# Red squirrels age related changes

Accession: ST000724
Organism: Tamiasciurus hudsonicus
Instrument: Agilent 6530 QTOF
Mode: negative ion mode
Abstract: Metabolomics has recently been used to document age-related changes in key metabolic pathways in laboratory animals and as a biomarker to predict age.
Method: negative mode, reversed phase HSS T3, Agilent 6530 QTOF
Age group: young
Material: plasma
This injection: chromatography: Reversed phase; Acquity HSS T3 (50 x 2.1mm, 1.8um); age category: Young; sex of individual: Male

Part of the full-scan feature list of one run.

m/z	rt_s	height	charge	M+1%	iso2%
348.953	1456	2.0e3	-	-	-
886.515	1456	1.9e3	-	-	-
738.622	1456	6.4e3	-	-	-
231.931	1456	3.4e3	1	24	-
362.946	1456	3.2e3	1	33	-
838.561	1456	2.7e3	1	53	-
163.898	1456	2.6e3	-	-	-
433.329	1456	1.8e3	1	27	-
494.271	1456	1.7e3	1	39	-
776.546	1457	9.2e3	1	52	16
365.343	1457	6.9e3	1	25	-
144.923	1457	6.2e3	-	-	-
900.576	1457	3.7e3	1	54	18
538.296	1457	2.9e3	1	32	-
884.520	1457	2.5e3	-	-	-
844.540	1457	2.1e3	-	-	-
119.908	1457	1.7e3	-	-	-
962.535	1457	3.6e3	1	63	21
885.543	1457	2.5e3	-	-	-
810.567	1458	2.0e3	1	58	-
814.560	1458	8.5e3	1	50	-
840.535	1460	9.0e3	1	59	-
918.548	1460	9.8e3	1	52	-
732.498	1460	2.5e3	1	59	-
866.552	1461	2.7e3	1	53	53
944.564	1461	2.6e3	1	60	-
761.582	1461	1.1e4	-	-	-
843.540	1461	2.5e3	-	-	-
920.560	1462	4.1e3	1	38	-
912.505	1463	1.7e3	1	56	-
752.527	1464	2.0e3	-	-	-
708.498	1464	5.0e3	1	47	-
728.524	1466	2.0e3	1	46	16
773.538	1467	2.7e3	1	43	-
862.442	1468	2.0e3	1	44	55
782.504	1468	1.7e3	-	-	-
726.510	1469	5.5e3	1	49	-
888.514	1469	1.9e3	1	66	31
814.561	1470	6.9e3	1	55	38
870.548	1470	1.1e4	1	54	17
836.584	1471	4.1e3	1	50	18
231.931	1471	2.1e3	-	-	-
938.530	1471	1.7e3	1	62	-
710.514	1472	4.8e3	1	52	-
864.575	1472	2.3e3	1	44	-
842.548	1472	1.1e4	1	48	41
920.564	1472	7.6e3	1	56	16
421.329	1472	1.7e3	-	-	-
353.343	1472	4.1e3	1	28	-
218.954	1472	2.1e3	-	-	-
173.929	1474	7.7e3	-	-	-
776.526	1474	5.9e3	1	56	-
790.556	1474	4.6e3	1	52	-
768.548	1474	1.7e3	-	-	-
786.564	1475	1.8e3	-	-	-
820.546	1475	7.7e3	-	-	-
725.531	1475	3.1e3	1	40	14
896.563	1478	1.1e4	1	51	17
902.591	1478	1.8e3	1	68	-
864.575	1479	3.9e3	1	55	-
608.526	1480	9.8e3	1	44	15
843.575	1480	4.9e3	-	-	-
473.400	1480	3.8e3	1	36	-
526.275	1480	3.1e3	-	-	-
598.498	1480	2.4e3	-	-	-
519.405	1480	1.8e3	-	-	-
814.537	1481	1.0e4	1	52	-
808.517	1481	7.7e3	1	57	-
101.934	1481	6.5e3	-	-	-
421.227	1481	4.6e3	1	29	14
102.936	1481	3.8e3	-	-	-
744.548	1481	3.0e3	-	-	-
98.939	1481	2.9e3	-	-	-
800.568	1481	2.5e3	1	61	-
173.956	1481	2.3e3	-	-	-
225.061	1481	2.1e3	-	-	-
799.580	1481	2.0e3	-	-	-
715.537	1481	1.9e3	-	-	-
890.458	1481	1.8e3	1	42	-
807.562	1481	1.7e3	-	-	-
734.513	1481	1.1e4	1	49	-
887.564	1481	6.9e3	-	-	-
146.926	1481	6.6e3	-	-	-
885.551	1481	6.1e3	1	62	-
119.036	1481	5.9e3	-	-	-
192.928	1481	5.7e3	-	-	-
755.541	1481	4.4e3	1	62	-
145.925	1481	4.4e3	-	-	-
339.200	1481	3.7e3	1	27	-
798.596	1481	3.5e3	-	-	-
337.206	1481	3.2e3	1	24	-
861.553	1481	3.2e3	1	56	27
507.272	1481	2.9e3	1	30	-
920.563	1481	2.6e3	1	63	-
788.533	1481	2.6e3	-	-	-
351.250	1481	2.5e3	1	22	-
782.565	1481	2.4e3	1	52	-
194.925	1481	2.4e3	-	-	-
148.931	1481	2.4e3	-	-	-
279.233	1481	2.2e3	-	-	-
307.195	1481	1.9e3	-	-	-
530.272	1481	1.9e3	-	-	-
647.446	1481	1.8e3	-	-	-
595.289	1481	1.7e3	1	34	-
293.179	1481	1.7e3	-	-	-
116.928	1482	1.0e4	1	14	-
833.523	1482	1.0e4	-	-	-
486.277	1482	7.9e3	1	42	36
657.474	1482	6.8e3	1	50	-
621.304	1482	6.6e3	-	-	-
714.514	1482	4.4e3	1	44	-
134.893	1482	3.9e3	-	-	-
255.231	1482	3.8e3	1	25	-
789.549	1482	3.8e3	-	-	-
883.538	1482	3.5e3	1	78	-
674.513	1482	2.6e3	1	49	-
857.524	1482	2.5e3	-	-	-
362.237	1482	2.3e3	-	-	-
281.248	1482	2.3e3	1	21	-
912.463	1482	2.2e3	1	52	-
190.928	1482	2.0e3	-	-	-
403.166	1482	1.9e3	-	-	-
142.928	1482	1.9e3	-	-	-
431.191	1482	1.8e3	-	-	-
349.233	1482	1.7e3	-	-	-
716.530	1482	1.7e3	-	-	-
812.578	1482	1.1e4	1	42	-
768.552	1482	1.0e4	1	49	20
483.273	1482	9.4e3	1	26	-
832.527	1482	7.2e3	-	-	-
179.055	1482	5.1e3	-	-	-
821.548	1482	3.9e3	1	50	21
760.530	1482	3.9e3	1	73	-
110.976	1482	3.8e3	-	-	-
283.264	1482	3.6e3	-	-	-
323.220	1482	2.7e3	1	27	-
858.523	1482	2.2e3	1	67	-
835.553	1482	2.2e3	-	-	-
916.618	1482	2.0e3	1	56	31
771.535	1482	1.9e3	-	-	-
870.446	1483	4.8e3	1	53	66
478.296	1483	3.4e3	1	25	-
868.565	1483	3.2e3	1	66	84
134.865	1483	2.8e3	-	-	-
391.287	1483	2.2e3	1	33	-
794.561	1483	1.7e3	1	68	-
128.950	1483	2.9e3	-	-	-
836.574	1483	2.9e3	1	62	-
221.947	1483	2.6e3	-	-	-
906.596	1483	2.2e3	-	-	-
691.532	1483	2.1e3	1	61	24
562.296	1484	3.8e3	1	39	-
908.569	1484	3.4e3	1	56	31
512.282	1484	3.1e3	1	51	-
690.512	1484	2.7e3	-	-	-
566.248	1484	1.9e3	-	-	-
658.561	1484	3.4e3	1	44	16
132.868	1484	2.7e3	-	-	-
786.563	1484	1.8e3	1	68	-
618.524	1485	2.5e3	1	47	41
846.553	1485	4.6e3	1	45	-
922.578	1486	4.0e3	1	55	17
845.564	1486	2.3e3	-	-	-
884.562	1486	5.8e3	-	-	-
173.928	1487	8.3e3	-	-	-
806.550	1487	5.8e3	1	50	48
710.513	1489	5.2e3	-	-	-
821.551	1489	3.0e3	-	-	-
596.526	1489	8.0e3	1	49	10
914.524	1489	1.8e3	1	75	36
896.563	1490	1.0e4	1	54	-
812.581	1490	1.1e4	1	51	15
886.542	1490	1.9e3	-	-	-
712.528	1491	8.3e3	1	55	18
802.590	1491	3.3e3	-	-	-
801.611	1491	4.7e3	-	-	-
862.586	1492	2.7e3	1	62	-
788.581	1493	8.8e3	1	52	-
890.522	1494	2.4e3	1	67	-
515.289	1495	5.5e3	1	29	45
470.289	1495	2.2e3	1	43	-
837.649	1495	5.0e3	-	-	-
872.564	1496	1.2e4	1	51	18
467.289	1496	3.6e3	1	49	24
757.707	1496	3.3e3	1	52	-
403.336	1496	2.8e3	1	27	-
824.583	1496	2.2e3	1	66	49
940.548	1496	2.1e3	-	-	-
540.314	1497	9.5e3	1	40	15
798.549	1497	2.1e3	1	59	-
554.292	1497	2.0e3	1	43	-
174.955	1499	4.1e3	-	-	-
906.585	1499	3.1e3	1	58	20
946.580	1499	8.4e3	1	57	26
868.565	1499	6.8e3	1	59	56
231.931	1499	2.5e3	-	-	-
217.952	1500	1.1e4	1	21	-
818.551	1500	2.5e3	1	48	-
163.897	1500	1.9e3	-	-	-
339.200	1501	3.5e3	-	-	-
858.534	1501	2.3e3	1	77	-
882.600	1501	2.0e3	-	-	-
814.597	1501	1.0e4	1	51	-
898.580	1501	6.1e3	1	52	-
842.591	1501	4.9e3	1	49	-
789.612	1501	4.8e3	-	-	-
672.578	1501	2.9e3	1	47	-
119.909	1501	2.1e3	-	-	-
922.579	1502	6.1e3	1	52	20
712.530	1503	8.0e3	-	-	-
778.541	1503	2.0e3	1	48	-
659.490	1504	5.2e3	1	46	13
780.555	1504	5.0e3	1	56	17
940.535	1504	2.1e3	1	66	-
805.563	1505	1.7e3	-	-	-
754.542	1505	2.4e3	-	-	-
756.554	1507	2.8e3	1	44	-
762.545	1508	1.0e4	1	48	16
712.529	1509	6.9e3	1	49	-
642.566	1509	1.8e3	1	41	-
714.544	1511	1.0e4	1	50	24
842.465	1511	1.7e3	1	74	-
780.555	1511	2.7e3	-	-	-
774.544	1512	9.9e3	1	52	-
916.539	1512	3.3e3	1	62	29
776.559	1512	5.9e3	1	46	-
810.529	1512	2.9e3	1	49	-
600.513	1513	6.0e3	1	46	40
842.589	1513	2.3e3	-	-	-
836.578	1513	1.9e3	1	54	38
826.589	1513	2.1e3	1	52	55
794.563	1514	2.2e3	1	41	22
922.579	1514	2.1e3	1	54	-
792.548	1514	5.5e3	1	47	-
415.226	1515	4.0e3	-	-	-
966.563	1515	3.2e3	1	56	21
948.591	1515	1.8e3	1	53	36
870.584	1515	1.7e3	1	53	81
764.571	1515	2.8e3	1	46	-
171.943	1515	1.9e3	-	-	-
888.558	1516	2.7e3	1	49	-
173.928	1516	1.2e4	-	-	-
146.925	1516	2.2e3	-	-	-
802.589	1517	2.6e3	1	60	-
770.568	1517	2.1e3	1	52	-
730.541	1517	2.0e3	1	49	-
700.527	1517	3.6e3	1	43	-
808.564	1517	2.8e3	1	40	-
769.558	1517	2.6e3	-	-	-
192.929	1517	1.8e3	-	-	-
129.936	1518	1.1e4	-	-	-
859.606	1518	3.2e3	-	-	-
886.577	1518	3.2e3	1	73	-
714.544	1518	4.2e3	1	45	-
362.946	1518	2.6e3	1	36	-
864.608	1519	2.0e3	1	57	-
804.572	1520	3.2e3	1	47	-
231.931	1520	3.0e3	-	-	-
882.590	1520	3.1e3	-	-	-
600.514	1521	4.0e3	1	40	44
806.584	1521	2.7e3	1	46	-
883.581	1521	1.9e3	-	-	-
102.943	1521	1.8e3	-	-	-
698.594	1521	1.9e3	1	52	-
794.535	1522	8.5e3	1	44	-
688.564	1522	2.1e3	1	38	40
153.868	1522	2.0e3	-	-	-
784.512	1522	1.9e3	1	54	46
868.609	1522	1.1e4	1	52	17
840.611	1522	2.9e3	1	67	-
826.474	1522	2.5e3	1	52	-
936.594	1522	2.2e3	1	53	-
688.570	1522	1.8e3	1	43	46
842.538	1523	4.0e3	1	59	-
381.373	1523	1.7e3	-	-	-
790.596	1524	9.7e3	1	50	-
780.562	1524	3.1e3	1	59	34
992.581	1524	2.4e3	-	-	-
675.476	1525	2.4e3	1	39	47
871.608	1525	3.6e3	-	-	-
685.505	1525	2.8e3	1	47	-
159.947	1525	2.2e3	-	-	-
914.569	1525	2.0e3	-	-	-
715.572	1525	1.7e3	-	-	-
115.956	1525	1.7e3	-	-	-
925.598	1526	5.6e3	-	-	-
509.289	1526	3.1e3	-	-	-
795.584	1526	1.8e3	-	-	-
846.584	1526	1.0e4	1	48	42
702.545	1526	3.5e3	1	42	14
834.579	1526	2.1e3	1	50	62
147.927	1526	2.1e3	-	-	-
948.594	1527	3.4e3	1	52	19
870.590	1527	2.8e3	-	-	-
872.596	1527	2.2e3	1	41	-
636.557	1527	5.0e3	1	45	13
756.556	1527	3.4e3	1	53	16
626.529	1527	1.8e3	-	-	-
792.557	1528	1.2e4	1	57	20
838.596	1528	7.3e3	1	51	-
924.595	1528	1.0e4	-	-	-
661.505	1528	3.7e3	1	43	11
926.595	1529	2.3e3	-	-	-
943.557	1529	2.0e3	-	-	-
651.476	1529	4.6e3	1	46	40
850.474	1530	3.0e3	1	64	31
818.534	1530	7.6e3	1	46	22
859.594	1531	3.9e3	-	-	-
942.554	1531	3.0e3	-	-	-
864.610	1532	4.2e3	1	58	-
860.565	1532	1.9e3	-	-	-
936.592	1532	2.5e3	1	58	26
780.558	1532	2.0e3	-	-	-
874.580	1533	2.9e3	1	51	-
814.598	1533	2.6e3	1	61	-
796.564	1533	2.5e3	-	-	-
876.490	1534	1.8e3	1	59	-
131.046	1534	1.7e3	-	-	-
930.542	1535	2.1e3	1	67	-
826.476	1535	1.8e3	1	61	-
902.564	1535	1.8e3	-	-	-
834.577	1536	5.3e3	1	52	46
980.576	1536	2.2e3	1	59	-
862.522	1536	1.6e3	1	57	-
912.592	1536	7.0e3	1	53	26
794.535	1536	5.8e3	1	47	-
925.593	1536	1.7e3	-	-	-
173.958	1537	4.2e3	-	-	-
362.947	1537	2.2e3	1	40	15
102.942	1537	1.7e3	-	-	-
597.306	1538	2.9e3	1	38	-
173.928	1539	8.2e3	-	-	-
908.601	1539	7.7e3	1	54	18
624.558	1539	5.3e3	1	41	9
339.200	1539	4.7e3	-	-	-
831.592	1539	4.3e3	-	-	-
976.585	1539	2.6e3	1	48	24
898.578	1539	2.6e3	1	53	-
927.560	1539	1.7e3	-	-	-
614.530	1540	5.0e3	1	41	48
898.571	1540	2.1e3	1	65	-
888.546	1540	2.3e3	1	51	-
651.476	1540	1.9e3	1	49	48
820.551	1541	9.3e3	1	48	-
859.534	1541	2.0e3	-	-	-
810.522	1541	1.9e3	-	-	-
829.642	1542	1.7e3	-	-	-
852.485	1542	5.3e3	1	58	26
835.481	1542	1.7e3	1	62	-
871.466	1543	2.1e3	1	66	-
802.574	1543	2.0e3	1	45	-
918.553	1544	3.7e3	1	62	31
900.595	1545	1.1e4	-	-	-
509.290	1545	2.5e3	1	30	-
902.584	1545	2.9e3	-	-	-
828.488	1546	4.6e3	1	62	-
884.606	1546	3.5e3	1	54	21
812.533	1546	1.9e3	1	50	-
901.596	1547	5.8e3	-	-	-
882.622	1547	5.3e3	1	60	-
796.549	1548	8.4e3	1	54	15
786.519	1548	2.1e3	1	45	54
890.566	1548	2.3e3	1	55	-
968.580	1549	2.7e3	1	62	-
855.659	1549	9.5e3	1	56	20
866.622	1549	1.8e3	1	56	-
923.646	1550	2.2e3	1	72	-
701.492	1550	2.1e3	1	47	37
845.630	1550	2.3e3	-	-	-
846.612	1551	1.9e3	1	68	-
102.941	1551	2.6e3	-	-	-
820.583	1552	1.9e3	1	51	-
207.925	1552	1.8e3	-	-	-
778.576	1552	6.5e3	1	51	17
155.866	1552	2.2e3	-	-	-
864.604	1553	1.8e3	1	65	-
362.943	1553	2.1e3	-	-	-
776.560	1555	5.8e3	1	51	-
558.316	1555	1.8e3	-	-	-
524.318	1555	1.9e3	1	54	-
582.324	1555	1.8e3	-	-	-
568.344	1556	7.9e3	1	49	18
817.638	1556	4.8e3	1	48	18
870.620	1556	2.3e3	-	-	-
463.376	1556	1.8e3	-	-	-
431.366	1556	3.1e3	1	25	35
543.321	1556	2.0e3	1	41	-
627.477	1557	3.6e3	1	45	36
820.560	1558	1.8e3	1	62	-
870.623	1559	2.9e3	-	-	-
102.933	1559	2.6e3	-	-	-
944.569	1559	2.4e3	-	-	-
102.954	1559	2.1e3	-	-	-
882.623	1561	1.1e4	1	52	19
348.950	1561	1.7e3	-	-	-
173.956	1562	4.1e3	-	-	-
950.610	1562	3.3e3	1	54	22
872.598	1562	2.6e3	1	58	46
207.923	1562	2.7e3	-	-	-
173.959	1563	3.9e3	-	-	-
